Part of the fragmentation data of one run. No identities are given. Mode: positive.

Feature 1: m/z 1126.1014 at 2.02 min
146.0612 <26>
148.1927 <12>
188.0724 <100>
203.0580 <12>
205.0969 <73>
206.0964 <17>
232.1526 <14>
249.0642 <13>
266.1471 <11>
269.1261 <13>
339.1220 <12>
365.1712 <11>
443.1728 <11>
491.2174 <15>
594.1749 <12>
614.2381 <17>
632.1779 <12>
689.1895 <12>
827.5038 <14>
900.7924 <19>
918.3879 <12>
922.0043 <11>

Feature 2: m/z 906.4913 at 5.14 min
104.0525 <12>
130.0446 <12>
177.0989 <12>
187.1073 <100>
195.0618 <11>
201.1248 <10>
215.1421 <12>
221.0746 <12>
234.1101 <10>
258.1071 <13>
288.1537 <20>
295.1473 <11>
301.1956 <14>
304.1041 <12>
304.9714 <11>
325.2240 <11>
399.1710 <11>
618.3285 <16>
631.7373 <12>
637.7524 <11>
660.4365 <13>
904.8949 <13>

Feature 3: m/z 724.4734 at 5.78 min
85.0628 <5>
86.0964 <4>
105.0506 <4>
120.0794 <10>
169.0885 <5>
249.1607 <4>
258.1617 <5>
273.1555 <5>
311.1719 <4>
349.7917 <4>
356.0470 <6>
384.1824 <4>
384.7437 <4>
387.4780 <4>
411.3086 <5>
437.1917 <100>
437.2728 <4>
437.3040 <5>
438.1954 <42>
439.1958 <11>
439.2517 <9>
631.0984 <5>

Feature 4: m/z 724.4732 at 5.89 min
104.0526 <11>
130.0652 <10>
140.0672 <11>
156.0677 <10>
173.0761 <10>
241.1044 <11>
258.1427 <11>
268.1520 <9>
348.1468 <10>
429.2272 <10>
436.3072 <11>
437.1910 <100>
438.1995 <36>
439.2061 <12>
442.2513 <10>
454.2986 <11>
483.2052 <12>
485.3226 <16>
491.2660 <12>
493.3214 <9>
608.2373 <11>
646.2508 <10>

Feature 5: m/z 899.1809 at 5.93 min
84.9731 <18>
104.0466 <16>
136.0730 <17>
207.1178 <19>
229.1556 <100>
230.1569 <24>
242.1568 <17>
332.2204 <16>
432.2433 <17>
454.2629 <24>
480.1992 <16>
484.3249 <17>
511.3255 <17>
585.3340 <22>
627.4537 <20>
640.3631 <34>
671.9568 <17>
736.4200 <20>
783.5562 <16>
798.4280 <16>
868.5282 <17>
879.4653 <18>

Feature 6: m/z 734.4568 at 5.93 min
130.0629 <5>
175.1206 <7>
184.0701 <14>
194.1248 <6>
229.1337 <5>
230.1036 <6>
238.1274 <5>
248.1547 <5>
273.1525 <5>
320.7766 <6>
334.1436 <5>
343.2274 <5>
345.1969 <5>
353.2209 <5>
356.2237 <6>
364.9360 <5>
381.2543 <5>
431.0373 <5>
437.1942 <100>
438.1965 <39>
518.2942 <5>
566.2888 <5>

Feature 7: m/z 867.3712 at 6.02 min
140.0647 <6>
142.9402 <5>
181.0948 <4>
187.1014 <5>
197.1721 <5>
216.1076 <5>
219.1752 <6>
223.0802 <5>
276.3417 <5>
293.1903 <5>
338.9606 <5>
361.1628 <5>
437.1881 <10>
437.2746 <5>
438.1997 <8>
453.1660 <100>
454.1703 <36>
455.1733 <12>
490.2986 <5>
590.7968 <6>
722.8976 <5>
827.3715 <5>

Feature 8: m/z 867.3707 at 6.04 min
104.0545 <3>
114.0539 <3>
120.0813 <3>
230.1364 <3>
233.1529 <3>
242.1532 <3>
281.1275 <3>
293.1051 <5>
310.8456 <3>
325.1272 <3>
355.3456 <3>
394.6837 <3>
437.1971 <6>
442.6535 <3>
444.9023 <3>
453.1662 <100>
454.1685 <26>
454.2851 <3>
455.1660 <15>
603.8416 <3>
683.2728 <3>
752.3592 <3>

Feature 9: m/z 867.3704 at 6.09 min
289.7997 <2>
311.2523 <2>
437.1900 <6>
449.5395 <2>
453.1663 <100>
454.1697 <27>
455.1664 <15>
456.1632 <7>
490.2922 <3>

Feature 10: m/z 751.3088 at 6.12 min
88.8854 <5>
120.0912 <6>
132.0792 <6>
135.0059 <6>
136.0731 <5>
174.1327 <5>
190.1814 <6>
215.1386 <6>
249.1566 <11>
269.8407 <6>
270.8147 <5>
337.1049 <8>
337.2647 <5>
359.0843 <7>
387.0086 <6>
431.2120 <6>
437.1927 <100>
438.1972 <17>
439.1907 <6>
488.2082 <5>
663.0093 <6>
708.1050 <6>

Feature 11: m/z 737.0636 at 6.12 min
121.0823 <16>
136.0776 <34>
144.0786 <14>
161.0929 <18>
196.1992 <15>
274.1552 <18>
277.1523 <30>
278.9123 <18>
315.1229 <21>
318.3053 <20>
322.1413 <17>
325.1956 <21>
332.1530 <19>
348.1948 <18>
437.1904 <100>
438.1978 <29>
439.2017 <14>
484.2805 <15>
516.2833 <15>
540.2903 <23>
629.3703 <16>
663.5673 <15>

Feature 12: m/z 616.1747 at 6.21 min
109.0966 <12>
113.0900 <11>
137.0962 <10>
147.1141 <10>
204.0789 <12>
242.1857 <11>
269.9190 <11>
283.0201 <27>
289.2010 <10>
291.1516 <10>
336.2723 <10>
337.2718 <72>
337.3230 <10>
338.2783 <20>
340.9363 <10>
392.8338 <11>
437.1881 <22>
557.1562 <40>
558.1648 <11>
562.0431 <10>
614.1613 <10>
616.1785 <100>

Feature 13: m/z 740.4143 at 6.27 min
86.0982 <7>
104.1073 <7>
126.0586 <9>
135.0013 <7>
143.1203 <10>
144.1454 <9>
159.0194 <9>
159.0871 <7>
184.0696 <11>
249.1576 <7>
323.1591 <7>
324.1247 <8>
341.1557 <13>
358.1794 <7>
375.2382 <8>
406.2885 <7>
437.1904 <100>
438.1952 <28>
439.1968 <12>
621.2788 <7>
681.4682 <8>
738.2709 <8>

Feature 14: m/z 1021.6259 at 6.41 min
146.9798 <7>
184.0730 <61>
185.0729 <16>
196.1015 <10>
271.2169 <7>
313.1490 <7>
337.2753 <7>
361.2734 <13>
483.2423 <13>
487.2373 <7>
502.3005 <12>
520.3377 <100>
520.4088 <7>
521.3409 <39>
542.3226 <32>
543.3259 <25>
544.3280 <14>
545.3452 <10>
558.2881 <8>
566.3188 <10>
600.2709 <7>
610.2430 <8>

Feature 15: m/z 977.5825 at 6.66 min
104.1053 <6>
130.8689 <6>
216.0663 <10>
282.2794 <8>
313.2729 <24>
314.2693 <8>
315.2836 <5>
339.2896 <21>
339.3372 <6>
340.2938 <7>
393.2411 <6>
436.2841 <21>
454.2909 <100>
455.2959 <18>
455.3416 <6>
456.2928 <6>
476.2688 <5>
496.3368 <7>
499.2599 <6>
518.3252 <6>
524.2945 <7>
568.2626 <6>

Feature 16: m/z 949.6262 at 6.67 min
86.0945 <11>
101.1290 <12>
136.0745 <10>
184.0717 <74>
261.8576 <10>
303.0480 <10>
331.1593 <10>
339.2926 <10>
353.9869 <12>
367.0540 <11>
382.2016 <10>
394.2576 <12>
484.4073 <9>
496.3359 <100>
497.3411 <42>
498.2520 <18>
498.3419 <11>
518.3164 <14>
519.3182 <17>
645.2097 <9>
684.4066 <14>
924.1268 <10>

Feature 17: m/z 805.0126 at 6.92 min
104.1068 <22>
105.1097 <17>
159.0921 <9>
184.0745 <10>
371.3932 <10>
382.1471 <10>
485.2773 <25>
502.3234 <15>
504.3346 <12>
505.3452 <10>
520.3049 <13>
522.3580 <14>
523.3566 <19>
524.3530 <9>
543.2848 <12>
544.3334 <100>
545.3338 <58>
546.3304 <9>
572.3880 <12>
606.5660 <12>
614.3394 <11>
636.2626 <12>

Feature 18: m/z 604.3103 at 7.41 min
93.9619 <15>
105.1100 <13>
120.9905 <15>
123.1210 <14>
145.0011 <14>
146.9818 <25>
155.0108 <13>
205.0628 <13>
285.2795 <15>
335.8352 <14>
341.3063 <44>
342.3025 <43>
373.1885 <15>
393.1651 <15>
455.3031 <13>
487.2769 <100>
487.3653 <13>
488.2812 <24>
488.3269 <26>
546.3488 <55>
547.3590 <27>
548.3660 <18>

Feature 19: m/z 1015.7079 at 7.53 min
104.1068 <17>
184.0697 <9>
185.0760 <4>
311.2530 <5>
395.1981 <4>
397.0934 <4>
447.3050 <4>
469.8874 <6>
487.2864 <7>
490.3233 <4>
510.2939 <9>
546.3484 <20>
547.3616 <4>
550.1137 <4>
550.3846 <100>
550.4809 <5>
551.3922 <42>
552.3123 <6>
552.3994 <5>
553.4264 <5>
681.2595 <5>
780.5877 <5>

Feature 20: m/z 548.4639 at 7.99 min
88.0738 <14>
104.1113 <12>
123.1097 <11>
135.0012 <17>
155.0584 <13>
176.0660 <11>
190.8342 <10>
213.0964 <12>
219.1742 <100>
220.1762 <10>
249.1103 <11>
259.9340 <10>
265.1003 <12>
265.8777 <12>
270.2767 <97>
271.2789 <37>
310.1941 <21>
311.1577 <21>
340.1805 <13>
404.6869 <14>
546.4380 <10>
548.4677 <48>

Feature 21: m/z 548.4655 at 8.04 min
96.0838 <5>
102.1049 <10>
103.0520 <6>
119.0869 <5>
134.0191 <6>
136.0798 <5>
184.0740 <21>
193.9890 <7>
207.1147 <5>
219.1741 <54>
220.1778 <22>
221.1723 <6>
242.1596 <6>
259.1732 <6>
270.2780 <100>
271.2834 <17>
288.2883 <11>
290.2704 <5>
305.2093 <11>
487.3191 <8>
489.3244 <5>
548.4673 <57>

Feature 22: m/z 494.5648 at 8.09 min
80.8928 <10>
104.1074 <13>
109.0635 <7>
135.0060 <9>
140.0672 <11>
167.0347 <8>
184.0728 <19>
192.1109 <8>
233.1624 <10>
267.1860 <8>
316.1540 <10>
327.2964 <8>
353.3143 <8>
377.2589 <11>
379.3159 <9>
404.2997 <9>
435.2573 <12>
436.9677 <11>
438.1986 <11>
478.3278 <8>
491.4434 <9>
494.5650 <100>

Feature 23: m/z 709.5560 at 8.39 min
119.9302 <4>
183.9499 <5>
184.0771 <7>
184.1040 <4>
185.0747 <8>
316.2848 <4>
349.2115 <9>
350.2183 <8>
350.2478 <4>
353.2663 <100>
354.2699 <18>
355.2754 <6>
364.9207 <4>
368.1901 <4>
379.2230 <4>
379.2806 <79>
380.2848 <22>
381.2866 <6>
528.4494 <4>
564.3271 <5>
569.4200 <4>
651.3499 <4>

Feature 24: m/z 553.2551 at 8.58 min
105.0669 <8>
119.0852 <8>
120.0934 <7>
129.0311 <6>
151.0352 <9>
152.0163 <9>
174.1012 <7>
211.0527 <6>
357.0681 <7>
375.2420 <7>
391.1888 <10>
397.6635 <10>
401.3668 <11>
419.2731 <7>
420.1764 <7>
435.1574 <7>
441.1996 <9>
491.2878 <6>
505.4532 <8>
519.1902 <7>
551.6192 <8>
553.2538 <100>

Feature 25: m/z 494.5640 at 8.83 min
81.0735 <6>
159.0119 <5>
176.8875 <3>
184.0739 <3>
184.8866 <4>
242.2861 <5>
251.0424 <5>
271.3123 <3>
280.2686 <3>
283.2694 <3>
299.2121 <4>
302.2388 <4>
322.3501 <3>
328.2176 <3>
360.1740 <3>
363.1690 <8>
364.1994 <3>
382.2640 <3>
437.2668 <3>
471.9577 <4>
492.8401 <4>
494.5641 <100>

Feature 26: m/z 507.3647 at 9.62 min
143.9737 <39>
177.1706 <26>
193.0793 <29>
196.1019 <37>
211.0962 <25>
242.2805 <25>
249.1107 <25>
251.1266 <24>
254.2437 <40>
269.1686 <29>
282.2773 <56>
284.3336 <32>
350.2913 <24>
364.2527 <27>
366.4299 <27>
367.3147 <31>
402.1560 <34>
466.2401 <29>
466.5063 <24>
487.4841 <31>
505.3329 <25>
507.3650 <100>

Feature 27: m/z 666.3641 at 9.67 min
117.0135 <9>
170.1579 <9>
184.0694 <15>
214.1835 <11>
215.1418 <13>
221.1400 <10>
271.2038 <11>
279.1106 <10>
283.2586 <12>
311.2936 <10>
335.1746 <24>
433.1520 <13>
453.1214 <18>
465.2405 <9>
509.1835 <31>
526.3220 <9>
565.2458 <19>
566.2590 <20>
621.3094 <100>
621.3810 <10>
622.3125 <39>
623.3156 <12>

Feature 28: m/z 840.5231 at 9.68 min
104.1030 <13>
142.0244 <14>
146.9797 <25>
184.0724 <100>
186.0780 <13>
206.2489 <17>
217.1075 <23>
218.0851 <15>
219.1058 <22>
222.1410 <17>
261.0670 <17>
291.2537 <14>
367.8812 <14>
601.5245 <14>
643.2949 <17>
644.3141 <14>
710.5729 <15>
780.5455 <19>
782.5696 <44>
783.5621 <42>
785.5195 <20>
840.5311 <13>

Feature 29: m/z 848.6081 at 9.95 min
146.9814 <23>
164.9958 <17>
184.0726 <100>
250.2548 <40>
251.2555 <37>
264.2657 <20>
268.2618 <21>
282.2791 <18>
476.4821 <16>
506.4898 <77>
506.5458 <17>
507.4957 <48>
508.5019 <17>
599.4967 <23>
723.4787 <25>
734.5167 <15>
782.5673 <54>
783.5757 <34>
787.5977 <15>
794.5947 <18>
830.5989 <24>
846.6082 <18>

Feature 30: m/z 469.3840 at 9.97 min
86.1038 <13>
90.9781 <13>
93.0702 <12>
104.0061 <9>
133.9825 <10>
168.8071 <8>
180.9908 <12>
184.8904 <20>
230.0163 <9>
242.2466 <11>
244.2588 <9>
265.1559 <9>
269.2372 <11>
273.2413 <11>
295.9203 <9>
364.1921 <10>
406.4291 <10>
412.1884 <9>
466.5002 <16>
466.5341 <12>
467.5011 <17>
469.3876 <100>

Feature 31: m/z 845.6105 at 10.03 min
146.9810 <29>
184.0724 <100>
206.1402 <17>
249.3017 <16>
250.2525 <29>
264.2639 <24>
268.2610 <24>
269.3021 <17>
305.9827 <16>
506.4911 <40>
507.5022 <21>
525.2958 <17>
578.5188 <15>
600.5089 <17>
724.5613 <15>
781.5518 <20>
782.5713 <35>
783.5666 <33>
785.5858 <22>
840.6429 <21>
842.5438 <22>
845.6098 <29>

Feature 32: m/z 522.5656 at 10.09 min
88.0311 <7>
90.9780 <8>
102.0889 <8>
107.0508 <10>
114.1008 <9>
120.0739 <9>
124.0845 <11>
124.1066 <9>
166.0880 <9>
184.8867 <8>
206.0691 <8>
254.2544 <9>
254.2829 <8>
270.2811 <14>
270.3130 <10>
298.3257 <8>
327.2964 <9>
378.2055 <8>
474.4358 <7>
507.4355 <8>
520.5816 <11>
522.5612 <100>

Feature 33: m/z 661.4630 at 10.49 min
99.1141 <8>
124.0424 <8>
125.0963 <11>
130.1015 <10>
131.0988 <10>
133.0819 <8>
152.0043 <9>
173.1543 <8>
195.1040 <8>
227.1968 <9>
239.2457 <8>
271.2011 <10>
309.2045 <12>
325.2783 <8>
405.2222 <11>
406.2283 <13>
418.4475 <9>
469.3745 <9>
489.3550 <25>
489.4304 <9>
658.4722 <13>
661.4663 <100>

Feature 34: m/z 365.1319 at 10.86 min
95.0806 <82>
162.0462 <68>
170.0767 <59>
177.0930 <100>
184.1810 <85>
198.1160 <69>
263.1513 <79>
283.8966 <63>
308.1483 <69>
318.1811 <66>
325.3628 <74>
349.1993 <72>
352.1626 <75>

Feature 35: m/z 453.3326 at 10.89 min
82.9438 <6>
90.9768 <6>
101.0630 <8>
103.0189 <6>
148.9316 <6>
176.0027 <7>
182.1503 <6>
184.8891 <7>
186.9814 <6>
187.0351 <100>
188.0391 <15>
201.9912 <5>
205.0405 <11>
219.9234 <5>
228.2314 <7>
229.9525 <6>
329.2878 <5>
342.0052 <6>
342.1523 <6>
342.7850 <6>
363.2057 <5>
453.3288 <13>

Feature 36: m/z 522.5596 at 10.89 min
132.9831 <10>
134.9988 <8>
148.0063 <9>
171.0899 <8>
226.9521 <11>
239.2296 <9>
240.9113 <11>
242.0914 <8>
254.2445 <9>
270.2779 <16>
270.3153 <9>
271.0010 <10>
281.9782 <8>
283.2548 <14>
332.9957 <8>
349.2266 <8>
381.3275 <8>
419.3990 <9>
457.1455 <9>
519.3818 <9>
520.5807 <20>
522.5605 <100>

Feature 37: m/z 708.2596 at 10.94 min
218.0876 <8>
278.1854 <8>
336.2211 <8>
349.2375 <13>
435.1113 <12>
476.7629 <8>
493.7048 <8>
607.3864 <8>
647.4074 <8>
649.0321 <8>
651.2009 <17>
653.2095 <12>
655.7548 <8>
667.2327 <100>
667.3666 <8>
668.2341 <45>
669.2333 <72>
670.2370 <35>
671.1993 <11>
685.2427 <16>
687.2468 <8>
708.2644 <12>

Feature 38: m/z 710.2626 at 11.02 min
112.0735 <7>
119.0848 <7>
191.0103 <9>
201.1138 <8>
233.0289 <10>
278.1992 <8>
342.7708 <8>
495.2573 <18>
513.4403 <8>
532.4694 <9>
551.3208 <10>
663.4648 <13>
667.2367 <100>
668.2380 <50>
669.2307 <58>
669.4135 <8>
670.2435 <50>
671.2119 <11>
685.2446 <18>
686.2446 <9>
687.2422 <12>
710.2589 <8>

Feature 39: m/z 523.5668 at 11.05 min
80.9502 <14>
82.9513 <14>
120.9886 <13>
133.0890 <14>
151.0453 <13>
163.0027 <16>
176.0706 <13>
181.1863 <14>
184.8221 <16>
226.2483 <16>
226.9426 <13>
253.0232 <12>
255.0511 <12>
255.2924 <13>
256.2589 <16>
270.2766 <28>
282.2729 <15>
282.3130 <12>
284.2946 <12>
321.1154 <15>
396.4167 <13>
523.5619 <100>

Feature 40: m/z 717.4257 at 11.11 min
113.1262 <8>
131.0897 <10>
132.9857 <11>
147.0191 <11>
163.0965 <10>
172.9806 <10>
211.0963 <9>
216.9241 <9>
217.9342 <10>
223.8890 <9>
288.9446 <11>
312.9739 <9>
350.8712 <10>
364.1807 <11>
371.0031 <10>
381.9340 <8>
433.0621 <9>
446.8135 <9>
497.2760 <100>
497.3633 <15>
498.2872 <20>
717.4238 <26>

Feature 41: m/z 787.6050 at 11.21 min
88.9419 <9>
124.0851 <15>
126.0679 <7>
127.0855 <8>
153.0529 <8>
156.0681 <7>
184.0730 <100>
185.0737 <7>
213.9279 <7>
216.9215 <8>
244.8530 <7>
260.9519 <7>
340.1083 <7>
359.9749 <7>
362.7411 <8>
363.1729 <7>
407.1996 <8>
532.4704 <7>
724.4905 <11>
725.6232 <7>
784.5664 <7>
787.6043 <11>

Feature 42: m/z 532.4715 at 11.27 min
90.9745 <99>
98.9225 <50>
101.0614 <46>
104.0063 <70>
135.0018 <42>
147.0138 <67>
156.9859 <46>
158.9641 <73>
196.8631 <41>
202.0203 <45>
216.9158 <41>
218.9139 <43>
275.1314 <45>
284.2925 <100>
297.1773 <44>
337.1010 <44>
405.1766 <47>
415.2219 <46>
424.4846 <49>
466.2670 <44>
529.4338 <47>
532.4725 <96>

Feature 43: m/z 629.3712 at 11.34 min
87.8688 <11>
128.8551 <11>
135.0005 <19>
168.0356 <12>
176.0663 <11>
177.0648 <17>
196.8654 <10>
200.9555 <11>
226.9512 <10>
233.0258 <11>
256.8191 <11>
272.0005 <10>
276.0282 <13>
283.2652 <12>
300.0656 <11>
383.1663 <12>
400.2248 <13>
553.3230 <12>
558.4886 <12>
626.5376 <11>
627.4784 <10>
629.3717 <100>

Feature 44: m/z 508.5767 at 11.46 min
100.9872 <7>
109.1008 <7>
134.0192 <7>
147.0154 <6>
148.0101 <6>
148.9754 <6>
176.0671 <6>
184.8866 <12>
228.2316 <6>
236.2364 <7>
250.2477 <6>
251.8982 <6>
252.8899 <6>
256.2607 <19>
256.3026 <7>
257.2586 <7>
282.2689 <7>
284.2945 <9>
285.2896 <6>
336.8889 <7>
417.2526 <6>
508.5754 <100>

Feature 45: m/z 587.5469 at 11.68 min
138.0956 <10>
163.0051 <8>
181.0871 <9>
200.0215 <9>
206.0178 <10>
211.0529 <9>
216.9253 <8>
221.9893 <8>
222.2767 <9>
233.0276 <8>
243.0362 <8>
250.9135 <8>
262.0445 <8>
266.2738 <8>
283.2629 <8>
317.9239 <10>
375.9050 <8>
386.4343 <11>
487.3745 <8>
530.3843 <8>
542.5352 <10>
587.5478 <100>

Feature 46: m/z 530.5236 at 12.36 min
89.0636 <41>
148.0355 <26>
158.9635 <26>
161.0187 <28>
162.9974 <40>
176.0543 <35>
200.9469 <28>
206.9833 <28>
208.8982 <28>
223.0895 <32>
224.9581 <33>
226.9509 <96>
236.9753 <28>
261.9576 <32>
269.9879 <30>
270.9982 <46>
274.9625 <28>
337.9189 <33>
361.2238 <37>
387.0793 <31>
445.8345 <28>
530.5233 <100>

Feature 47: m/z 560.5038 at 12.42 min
89.0618 <15>
90.9760 <13>
138.1026 <18>
158.9609 <17>
162.0516 <14>
164.9243 <14>
173.1270 <13>
179.1048 <14>
198.9910 <15>
218.9156 <15>
226.9501 <26>
231.0575 <13>
244.1344 <13>
263.9577 <21>
281.2947 <19>
299.0712 <13>
310.3156 <13>
328.9204 <14>
347.1312 <16>
371.8496 <13>
500.0513 <14>
560.5072 <100>

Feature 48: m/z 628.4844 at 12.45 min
89.0616 <11>
90.9777 <10>
134.9981 <9>
158.9703 <19>
162.0543 <10>
195.9707 <12>
200.9584 <10>
206.8942 <9>
216.9178 <13>
218.9221 <10>
239.1434 <10>
253.9307 <9>
269.2431 <15>
282.8701 <10>
305.1175 <9>
380.1636 <10>
442.9211 <10>
526.2891 <9>
560.4989 <100>
561.4208 <13>
561.4991 <31>
562.5128 <9>

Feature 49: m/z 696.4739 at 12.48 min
107.9657 <8>
158.9600 <8>
160.0335 <7>
176.0606 <7>
216.1103 <6>
216.9167 <7>
221.1306 <6>
226.9500 <10>
233.0192 <7>
245.1537 <7>
251.1883 <7>
303.9930 <7>
311.2766 <6>
377.2233 <6>
423.7946 <7>
452.0969 <7>
457.2726 <6>
503.0597 <6>
533.0462 <9>
560.5002 <100>
561.5024 <28>
562.5061 <13>

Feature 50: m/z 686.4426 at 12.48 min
97.9674 <8>
148.0086 <9>
149.0042 <10>
151.0129 <12>
151.8324 <9>
158.9590 <9>
162.9995 <10>
195.9539 <8>
203.2276 <9>
217.0026 <9>
233.0241 <12>
264.2754 <10>
313.9479 <8>
429.0862 <9>
501.9946 <10>
538.9188 <9>
554.7003 <9>
560.4972 <100>
561.5020 <25>
562.9571 <9>
618.7433 <8>
686.4328 <10>

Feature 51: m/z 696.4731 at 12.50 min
132.9832 <10>
135.0036 <10>
158.0207 <9>
158.9706 <9>
161.1270 <10>
162.0443 <9>
181.0520 <9>
218.9183 <14>
232.9072 <9>
276.9799 <12>
288.9576 <9>
294.8982 <9>
308.8756 <9>
311.2927 <9>
380.9627 <11>
433.0738 <9>
544.9911 <10>
560.4983 <100>
560.5818 <15>
561.5021 <64>
561.5971 <14>
658.5223 <9>

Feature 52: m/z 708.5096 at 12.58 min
109.1007 <10>
138.9096 <9>
173.1058 <10>
216.9259 <14>
218.9157 <10>
363.1679 <10>
495.2632 <48>
496.2639 <28>
522.5942 <13>
551.3258 <100>
552.3319 <43>
553.3300 <9>
554.3359 <14>
585.3350 <10>
607.3912 <100>
608.3907 <46>
609.3945 <12>
639.4900 <23>
640.4937 <14>
663.4465 <90>
664.4554 <42>
665.4617 <25>

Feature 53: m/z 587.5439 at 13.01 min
58.0732 <12>
107.9677 <12>
130.1601 <15>
158.9617 <20>
163.0071 <13>
190.0147 <17>
200.9865 <12>
202.9839 <13>
216.9239 <19>
222.0035 <13>
242.9394 <16>
248.8779 <14>
252.8736 <15>
253.9305 <13>
260.9539 <15>
266.8573 <13>
276.0243 <17>
284.9030 <12>
542.3068 <14>
566.9970 <12>
575.5972 <14>
587.5454 <100>

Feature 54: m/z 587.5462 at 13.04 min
87.9789 <11>
90.9743 <11>
105.0059 <13>
109.1030 <15>
148.9294 <18>
155.1528 <13>
158.9594 <19>
175.0312 <11>
175.8475 <13>
198.8564 <11>
200.9472 <11>
209.0764 <11>
216.9158 <25>
218.9198 <20>
226.9454 <32>
252.8806 <13>
267.0237 <17>
270.9884 <16>
307.1601 <12>
341.8036 <14>
458.9716 <12>
587.5444 <100>

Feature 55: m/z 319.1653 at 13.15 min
53.9397 <10>
107.0608 <16>
131.0620 <11>
184.8870 <11>
185.8939 <11>
187.1238 <13>
195.0791 <11>
201.1001 <11>
212.1100 <16>
213.1133 <25>
223.0928 <12>
237.1164 <40>
238.1069 <29>
239.1135 <18>
240.1259 <12>
258.1463 <11>
278.1394 <36>
279.1222 <11>
279.1447 <19>
300.1350 <11>
303.1469 <11>
319.1646 <100>

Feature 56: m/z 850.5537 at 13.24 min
127.1436 <14>
146.9811 <21>
184.0720 <100>
185.0740 <15>
216.9216 <21>
226.9511 <23>
284.0120 <13>
286.9846 <13>
311.1618 <13>
443.9310 <13>
502.8872 <14>
596.6591 <13>
599.5027 <14>
722.4807 <15>
723.4945 <20>
724.4938 <13>
766.5635 <13>
782.5691 <56>
783.5705 <46>
784.5680 <15>
792.6027 <17>
809.5794 <14>

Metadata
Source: Homo sapiens
Mass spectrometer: maXis
Sample: material: sputum; method: C18 reversed-phase, positive ESI, maXis qTOF
Data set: Cross Sectional CF Sputum Samples
